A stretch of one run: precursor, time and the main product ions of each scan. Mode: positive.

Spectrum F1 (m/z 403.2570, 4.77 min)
strong [above 40% of base peak] | 165.070 242.010 271.169 327.195 401.224
medium [10-40%] | 137.056 183.031 189.096 208.168 211.099 219.123 228.112 230.027 231.137 266.023 266.046 267.109 275.131 285.095 290.212 316.147 342.170 343.198 347.140 363.197 383.218 401.090 401.279

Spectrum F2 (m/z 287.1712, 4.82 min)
strong [above 40% of base peak] | 113.054 123.113 145.098 150.987 161.899 172.097 173.143 175.155 195.140 197.083 197.127 198.926 199.145 202.139 207.133 224.903 230.121 241.088 246.183 256.115 256.144 257.117 258.152 263.123 268.996 269.225 276.139 285.295

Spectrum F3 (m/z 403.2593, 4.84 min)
strong [above 40% of base peak] | 109.097 129.067 149.099 162.099 166.092 171.090 179.064 191.107 205.163 223.166 228.093 246.183 265.193 266.091 276.136 315.152 317.202 319.101 333.187 337.174 338.718 383.127 384.094 384.296 385.237 387.184 401.229 401.277

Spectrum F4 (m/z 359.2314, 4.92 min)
strong [above 40% of base peak] | 357.201
medium [10-40%] | 279.191
weak [below 10%] | 122.058 135.008 175.155 181.008 209.131 219.099 249.137 251.186 254.138 257.152 261.121 263.235 278.124 279.047 281.188 282.225 289.209 297.183 307.183 316.886 331.906 339.122 341.207 342.226 343.751 345.225

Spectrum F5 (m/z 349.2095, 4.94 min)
strong [above 40% of base peak] | 153.043 160.084 165.086 189.123 189.157 195.062 215.140 217.118 219.138 243.014 245.144 254.265 258.148 265.157 270.192 271.177 275.131 278.021 314.153 315.198 315.225 329.118 330.124 330.241 333.202 334.224 347.179 347.245

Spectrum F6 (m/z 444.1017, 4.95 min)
strong [above 40% of base peak] | 201.993 203.990 314.045 316.044 318.041
medium [10-40%] | 166.017 168.015 204.993 205.986 286.052 288.048 315.050 317.047
weak [below 10%] | 81.028 118.151 124.089 132.036 133.100 147.078 170.011 170.115 201.875 314.104 357.115 359.157 360.029 369.114 374.057

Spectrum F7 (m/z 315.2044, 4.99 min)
strong [above 40% of base peak] | 157.105 203.990 297.180 299.194
medium [10-40%] | 105.037 112.963 113.968 139.074 163.106 191.091 197.139 201.993 223.058 229.124 239.185 242.177 247.090 247.134 250.140 269.176 275.202 279.227 283.152 298.152 298.182 300.199 313.180 313.214

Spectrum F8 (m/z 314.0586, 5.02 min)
strong [above 40% of base peak] | 201.992 297.179
medium [10-40%] | 109.098 113.056 119.086 145.096 149.065 149.095 163.110 180.105 189.088 203.992 235.123 247.124 254.183 260.129 264.151 264.908 276.205 277.219 279.233 281.190 288.045 289.132 295.228 297.213 298.184 299.198

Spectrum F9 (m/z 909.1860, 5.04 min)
strong [above 40% of base peak] | 428.093 464.069 466.066 468.064
medium [10-40%] | 429.094 430.087 432.088 465.073 467.071
weak [below 10%] | 149.057 221.176 232.106 280.126 360.124 372.128 394.122 394.232 416.995 433.328 434.846 464.228 464.278 469.507 470.069 471.057 497.282 509.295 509.775

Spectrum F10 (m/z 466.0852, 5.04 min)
strong [above 40% of base peak] | 464.070
medium [10-40%] | 428.090 429.094 430.087
weak [below 10%] | 109.098 169.017 385.234 387.255 423.284 431.103 432.086 464.272

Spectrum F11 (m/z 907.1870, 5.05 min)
strong [above 40% of base peak] | 428.092 464.069 466.066
medium [10-40%] | 429.094 430.089 465.073 467.070 468.064
weak [below 10%] | 278.070 323.343 337.163 430.137 431.091 432.084 462.174 463.277 464.273 465.316 467.277 468.267 469.068 470.058 491.265 508.845 742.904 748.416

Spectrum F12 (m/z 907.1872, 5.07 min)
strong [above 40% of base peak] | 464.069 466.066
medium [10-40%] | 428.093 429.098 430.091 465.075 467.074 468.062
weak [below 10%] | 128.950 148.053 278.075 302.049 356.180 389.080 394.141 415.147 431.082 432.088 464.280 466.131 467.278 469.058 470.061 511.385 614.875 674.296 850.931 890.448

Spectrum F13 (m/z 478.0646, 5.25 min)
strong [above 40% of base peak] | 168.032 170.029 348.007 350.004 351.999
medium [10-40%] | 322.013 324.013 349.014 351.007 476.265
weak [below 10%] | 109.042 147.081 149.098 169.040 171.032 201.999 203.989 261.100 320.012 335.214 337.221 353.000 353.987 398.238 426.243 431.233 475.185 476.040

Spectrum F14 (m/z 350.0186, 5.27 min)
strong [above 40% of base peak] | 331.261 332.257
medium [10-40%] | 121.077 133.066 149.095 161.100 161.130 166.095 172.123 191.179 195.097 211.105 215.143 238.226 241.189 271.200 275.164 290.134 293.132 306.695 315.202 316.233 319.226 330.183 333.238 336.264 346.191 348.184

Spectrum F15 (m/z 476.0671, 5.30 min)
strong [above 40% of base peak] | 168.032 170.028 348.006 350.004
medium [10-40%] | 169.034 320.011 349.011 351.007 352.000
weak [below 10%] | 47.022 120.078 127.114 137.033 140.861 147.109 154.983 171.040 187.105 202.000 203.989 297.152 322.010 327.144 339.304 351.884 363.187 458.296 473.292

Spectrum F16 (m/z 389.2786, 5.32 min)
strong [above 40% of base peak] | 184.123 204.085 276.133 293.207 301.233 317.206 352.142 354.244 355.191 369.211 370.239 371.215 371.244 373.138 387.216 387.250
medium [10-40%] | 105.065 124.120 151.105 223.021 229.213 255.142 261.083 291.155 299.136 300.135 318.138 376.232

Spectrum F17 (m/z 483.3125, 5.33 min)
strong [above 40% of base peak] | 170.029 172.023 352.002
medium [10-40%] | 112.022 116.015 168.035 171.038 172.120 199.142 209.042 214.913 232.054 249.102 252.152 257.085 282.202 293.234 298.060 315.683 325.000 326.205 349.998 353.998 375.171 385.191 464.276 480.267 481.326

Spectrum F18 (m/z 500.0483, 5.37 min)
strong [above 40% of base peak] | 293.081 295.076 498.030
medium [10-40%] | 112.020 117.012 117.066 133.986 148.111 168.094 169.032 175.081 177.078 181.100 187.117 213.163 223.089 257.104 265.109 281.086 290.134 295.139 296.083 303.139 363.190 374.042 375.190 406.090 462.054

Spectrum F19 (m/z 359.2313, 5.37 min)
strong [above 40% of base peak] | 105.067 131.092 141.072 147.081 209.045 215.088 243.137 259.138 279.051 281.177 287.135 295.228 299.205 304.184 319.190 321.188 323.296 328.261 328.900 339.165 341.114 348.246 350.881 357.202

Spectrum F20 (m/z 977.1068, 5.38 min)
strong [above 40% of base peak] | 498.028 500.029 502.021
medium [10-40%] | 293.083 404.091 406.094 426.069 464.050 499.034 501.033
weak [below 10%] | 123.063 266.066 275.062 294.084 295.077 296.081 297.079 339.187 364.264 407.092 423.105 428.083 462.048 466.048 469.050 500.309 503.021 504.021

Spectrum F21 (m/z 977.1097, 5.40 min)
strong [above 40% of base peak] | 498.032 500.028
medium [10-40%] | 244.933 293.081 295.084 466.041 501.030 502.024 504.018
weak [below 10%] | 112.021 209.088 295.115 296.122 383.131 394.876 404.087 408.097 426.077 440.070 444.918 462.053 464.054 467.271 499.026 503.022 541.361 577.952 695.007

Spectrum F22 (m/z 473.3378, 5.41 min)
strong [above 40% of base peak] | 168.032 348.008
medium [10-40%] | 320.009 349.006 350.006
weak [below 10%] | 127.004 131.083 132.058 143.088 157.049 163.153 176.112 198.138 202.001 215.173 225.127 293.183 355.061 383.299 386.246 419.294 428.279 437.910 453.778 455.213 455.366 470.290 471.314

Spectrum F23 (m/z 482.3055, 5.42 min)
strong [above 40% of base peak] | 352.001
medium [10-40%] | 170.030 324.007 353.003 353.998 464.280 480.262
weak [below 10%] | 119.136 168.030 169.036 171.030 172.026 200.109 205.981 320.180 323.164 326.003 350.005 351.003 453.219 465.276 480.036

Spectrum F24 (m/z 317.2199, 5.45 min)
strong [above 40% of base peak] | 299.195 301.212 315.194
medium [10-40%] | 147.075 149.107 153.152 159.111 169.104 171.118 175.163 185.134 191.140 205.159 213.128 213.160 213.998 226.174 235.112 247.168 261.131 273.180 273.222 277.222 279.240 284.148 296.152 300.205 315.232

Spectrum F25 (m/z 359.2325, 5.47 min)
strong [above 40% of base peak] | 124.005 145.098 177.170 191.146 197.130 219.097 230.125 237.225 239.142 241.155 246.093 253.067 261.115 284.165 293.238 297.140 299.174 300.115 303.098 323.207 334.653 343.158 343.228 349.172 351.175 355.407 357.155 357.200

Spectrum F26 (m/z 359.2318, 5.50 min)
strong [above 40% of base peak] | 141.075 149.132 152.051 161.095 177.091 197.136 213.134 281.178 357.200
medium [10-40%] | 107.045 121.092 129.067 134.107 147.082 149.093 151.109 164.884 172.115 176.062 188.098 201.093 220.117 279.194 282.272 312.832 319.229 322.077 343.154

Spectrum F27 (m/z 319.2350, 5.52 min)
strong [above 40% of base peak] | 301.213 317.207
medium [10-40%] | 302.217 317.168
weak [below 10%] | 105.070 145.101 149.127 151.107 171.115 176.104 177.088 191.149 193.157 199.110 203.134 205.117 207.027 213.169 217.158 228.066 233.156 241.190 275.078 275.171 281.196 283.201 299.198 303.224

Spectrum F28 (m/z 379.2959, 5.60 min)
strong [above 40% of base peak] | 113.094 122.106 125.094 238.938 252.054 277.845 293.217 301.206 307.235 336.191 337.187 343.267 359.213 373.322 377.226 377.266
medium [10-40%] | 78.958 143.084 158.962 179.099 203.144 217.161 233.095 250.115 301.101 301.143 361.276 376.405

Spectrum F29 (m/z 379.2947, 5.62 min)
strong [above 40% of base peak] | 131.085 145.084 162.082 183.117 216.984 246.086 246.136 265.139 267.112 301.140 309.353 324.891 335.218 336.185 343.261 347.259 361.244 376.238 377.228
medium [10-40%] | 149.095 149.127 185.132 219.171 296.337 307.277 315.927 328.247 363.132

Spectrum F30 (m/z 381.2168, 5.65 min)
strong [above 40% of base peak] | 379.280
medium [10-40%] | 378.265 379.218
weak [below 10%] | 113.097 119.090 133.064 137.098 140.994 144.102 159.088 161.131 165.094 173.044 198.110 204.927 210.059 232.962 255.218 265.070 313.696 315.885 334.213 343.221 344.180 345.170 361.697 363.285 364.188

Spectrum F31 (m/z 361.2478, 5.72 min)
strong [above 40% of base peak] | 359.218
medium [10-40%] | 226.951
weak [below 10%] | 109.100 130.075 138.053 155.084 158.963 170.084 190.154 193.082 193.120 195.098 213.166 217.110 234.886 237.149 248.173 269.191 276.133 289.064 293.135 305.162 321.031 323.136 327.234 339.154 341.214 342.211

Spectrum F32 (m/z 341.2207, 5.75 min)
strong [above 40% of base peak] | 277.177
medium [10-40%] | 137.059 278.178 301.219 323.196 324.195 339.187
weak [below 10%] | 122.117 128.061 129.072 135.116 138.064 165.091 175.144 199.145 230.064 231.128 247.158 249.138 249.185 274.106 284.178 294.166 303.251 313.230 321.240 327.663 338.839

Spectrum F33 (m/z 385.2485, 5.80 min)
strong [above 40% of base peak] | 383.220
medium [10-40%] | 105.070 109.102 121.106 137.128 147.114 153.133 158.133 160.119 163.113 183.139 184.112 189.121 203.139 246.155 247.124 253.156 275.132 289.217 308.221 319.177 330.270 344.675 347.252 368.203 369.242 383.273 383.355

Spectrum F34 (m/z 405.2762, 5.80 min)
strong [above 40% of base peak] | 339.190 403.242
medium [10-40%] | 123.045 133.114 160.081 185.140 205.201 214.074 228.747 233.117 255.158 259.135 263.197 265.061 266.160 269.107 270.948 279.128 338.154 338.905 342.171 343.040 359.056 361.286 376.190 385.258 388.260 392.878

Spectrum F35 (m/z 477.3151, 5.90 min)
strong [above 40% of base peak] | 161.099 348.007 350.005 352.006 411.223 419.284 437.306 438.311 456.317
medium [10-40%] | 124.120 125.096 126.135 133.098 152.114 170.028 198.182 225.082 246.205 250.130 280.179 307.148 351.279 375.182 420.274 420.795 423.346 437.343 451.318

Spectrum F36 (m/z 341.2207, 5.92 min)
strong [above 40% of base peak] | 323.197 325.213
medium [10-40%] | 143.067 149.127 165.165 171.116 231.110 277.177 301.221 303.236 324.200 326.213 339.195 339.272
weak [below 10%] | 97.102 109.101 134.099 157.091 167.089 188.117 201.045 211.101 263.123 280.703 292.159 293.132 303.172 324.848

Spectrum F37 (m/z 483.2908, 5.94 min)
strong [above 40% of base peak] | 160.119 185.064 224.158 255.177 291.166 370.241 414.223 427.292 439.277 447.264 481.332
medium [10-40%] | 139.072 163.110 197.135 248.186 253.152 263.158 281.170 311.205 314.253 326.245 329.207 338.220 440.278 444.356 461.990 463.296 467.314

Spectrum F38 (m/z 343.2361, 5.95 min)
strong [above 40% of base peak] | 325.211 341.208
medium [10-40%] | 323.196 326.216
weak [below 10%] | 324.200

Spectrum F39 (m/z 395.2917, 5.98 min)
strong [above 40% of base peak] | 267.155
medium [10-40%] | 255.154 268.159 307.185 377.264 378.270
weak [below 10%] | 113.018 226.150 308.188 349.275 393.258

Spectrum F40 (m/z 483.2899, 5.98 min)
strong [above 40% of base peak] | 413.228 439.280 440.280
medium [10-40%] | 145.103 168.048 169.037 209.075 213.157 216.196 228.139 260.157 270.185 299.932 300.943 333.253 358.969 360.690 361.261 373.195 389.205 414.241 436.145 438.218 441.277 465.277 469.317 481.224 481.288

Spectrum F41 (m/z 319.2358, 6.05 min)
strong [above 40% of base peak] | 301.211
medium [10-40%] | 163.147 167.110 169.098 179.067 217.124 242.283 243.286 299.202 301.105 302.214 317.169 317.205 317.260
weak [below 10%] | 134.103 141.093 147.080 153.063 155.074 171.127 175.112 178.123 179.115 227.120 241.190 243.986 278.207 317.134

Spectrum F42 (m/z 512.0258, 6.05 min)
strong [above 40% of base peak] | 168.033 170.029 383.966 385.961
medium [10-40%] | 169.035 172.022 202.000 353.970 354.975 357.969 381.970 384.961 386.968 387.958 493.280 495.345 509.326 510.314
weak [below 10%] | 114.883 137.049 143.084 177.131 203.993 231.061 290.185 379.439 433.228 494.411

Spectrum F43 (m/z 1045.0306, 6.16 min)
strong [above 40% of base peak] | 531.991 533.987 535.984
medium [10-40%] | 402.079 440.052 496.013 498.011 500.010 532.992 534.991 536.983 537.981
weak [below 10%] | 168.014 327.039 328.042 438.056 460.031 497.016 499.017 501.006 532.073 538.984

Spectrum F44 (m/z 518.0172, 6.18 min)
strong [above 40% of base peak] | 205.987 387.959
medium [10-40%] | 203.989 207.983 385.960 386.965 389.959
weak [below 10%] | 132.038 154.983 168.012 204.995 206.988 359.964 388.961 477.295 515.996

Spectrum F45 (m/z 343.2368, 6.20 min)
strong [above 40% of base peak] | 325.211
medium [10-40%] | 133.100 303.235 326.215 327.225 341.205 341.287
weak [below 10%] | 109.064 135.119 153.048 170.960 173.124 175.075 179.101 181.099 185.134 201.121 205.163 229.201 231.176 243.178 243.216 243.287 253.187 268.219 294.141 304.240 340.188

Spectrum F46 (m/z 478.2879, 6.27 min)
strong [above 40% of base peak] | 125.136 145.060 169.120 185.132 245.151 262.226 287.236 299.088 305.240 317.213 319.945 332.236 364.272 392.270 395.276 401.266 407.176 411.274 421.296 423.285 428.172 439.287 442.300 447.286 458.322 459.380 460.220 475.307

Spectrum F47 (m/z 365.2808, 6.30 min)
strong [above 40% of base peak] | 147.111 286.134 301.709 306.127 306.691 307.989 319.255 327.223 329.247 330.254 347.257 348.256 363.196 363.246
medium [10-40%] | 111.044 121.099 129.083 144.076 152.114 154.075 157.101 159.115 195.076 197.085 231.200 306.248 312.160 328.235

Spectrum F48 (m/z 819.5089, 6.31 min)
strong [above 40% of base peak] | 421.229
medium [10-40%] | 321.139 422.233
weak [below 10%] | 221.048 273.144 322.141 419.220 423.228

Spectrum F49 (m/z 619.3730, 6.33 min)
strong [above 40% of base peak] | 530.299 531.305
medium [10-40%] | 124.120 125.093 159.116 195.084 204.099 263.084 283.055 286.171 303.146 309.174 317.113 317.212 334.173 335.210 352.915 367.194 368.286 395.311 406.160 435.224 440.333 464.268 469.955 502.293 586.837 617.325

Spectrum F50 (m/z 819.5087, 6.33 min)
strong [above 40% of base peak] | 321.143 421.231
medium [10-40%] | 146.979 204.053 315.188 343.218 362.389 387.244 422.231 755.439
weak [below 10%] | 167.022 227.943 262.174 341.287 348.896 377.274 383.189 387.170 415.845 419.212 423.260 424.219 471.263 506.262 529.369 547.188 559.238 816.393

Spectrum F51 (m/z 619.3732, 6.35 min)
strong [above 40% of base peak] | 530.301
medium [10-40%] | 150.035 161.094 186.092 236.071 237.115 291.135 332.110 334.172 335.216 336.214 337.218 341.218 361.856 389.221 390.223 391.244 405.151 448.107 449.298 461.327 480.322 487.180 502.313 531.304 574.159 587.330 617.309

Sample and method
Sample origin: Cyanobacteria
Instrument: maXis
Study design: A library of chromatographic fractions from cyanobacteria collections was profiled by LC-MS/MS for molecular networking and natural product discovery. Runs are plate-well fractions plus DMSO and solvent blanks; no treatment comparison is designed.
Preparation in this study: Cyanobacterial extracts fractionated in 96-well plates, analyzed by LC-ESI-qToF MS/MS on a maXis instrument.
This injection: method: LC-ESI-qToF MS/MS, maXis
Dataset: Cyanobacteria
